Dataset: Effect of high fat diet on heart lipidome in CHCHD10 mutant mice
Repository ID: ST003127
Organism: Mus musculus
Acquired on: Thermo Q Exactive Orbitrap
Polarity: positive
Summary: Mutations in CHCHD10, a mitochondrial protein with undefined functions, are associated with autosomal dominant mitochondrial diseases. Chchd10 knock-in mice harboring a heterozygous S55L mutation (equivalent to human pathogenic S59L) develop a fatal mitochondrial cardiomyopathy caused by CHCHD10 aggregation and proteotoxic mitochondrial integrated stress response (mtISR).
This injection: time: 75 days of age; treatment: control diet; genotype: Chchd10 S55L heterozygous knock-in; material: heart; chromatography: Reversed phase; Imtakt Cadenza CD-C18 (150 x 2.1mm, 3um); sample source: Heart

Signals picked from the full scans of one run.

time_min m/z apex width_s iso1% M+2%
24.02 852.7981 4.5e5 22 - -
24.02 834.5996 3.0e5 11 - -
24.04 991.8470 3.6e5 8 - -
24.04 739.0567 2.6e5 5 - -
24.04 988.7149 2.6e5 7 - -
24.06 992.8623 1.1e6 11 - -
24.06 815.7816 9.3e5 6 65 -
24.06 409.3820 5.9e5 10 24 -
24.06 865.7246 4.4e5 5 - -
24.06 787.6755 4.2e5 7 - -
24.06 813.6919 4.1e5 8 - -
24.06 990.8448 3.4e5 5 - -
24.06 738.0567 2.9e5 11 - -
24.06 501.4073 2.9e5 8 - -
24.06 607.5639 2.4e5 6 - -
24.08 371.3151 4.3e6 538 - -
24.08 966.8467 1.4e6 10 66 -
24.08 980.8612 1.1e6 12 - -
24.08 1034.9077 8.6e5 12 78 -
24.08 1020.8935 6.2e5 6 52 -
24.08 839.7073 4.6e5 6 - -
24.08 891.7398 4.1e5 5 - -
24.08 797.6350 3.1e5 6 - -
24.08 1062.8769 2.5e5 8 - -
24.10 912.7996 3.9e6 12 65 -
24.10 1008.8925 2.6e6 10 54 -
24.10 955.7688 2.0e6 11 60 -
24.10 994.8762 1.6e6 8 69 -
24.10 945.7291 1.3e6 7 50 22
24.10 1026.8447 9.1e5 10 71 -
24.10 388.3419 7.9e5 236 - -
24.10 971.7424 5.1e5 12 - -
24.10 957.8092 4.7e5 5 - -
24.10 981.7853 3.9e5 7 - -
24.10 801.6919 3.5e5 5 - -
24.10 695.0088 3.4e5 11 - -
24.10 537.4867 3.3e5 12 - -
24.10 736.0602 3.2e5 12 - -
24.10 867.8205 2.9e5 8 - -
24.10 570.4572 2.6e5 10 - -
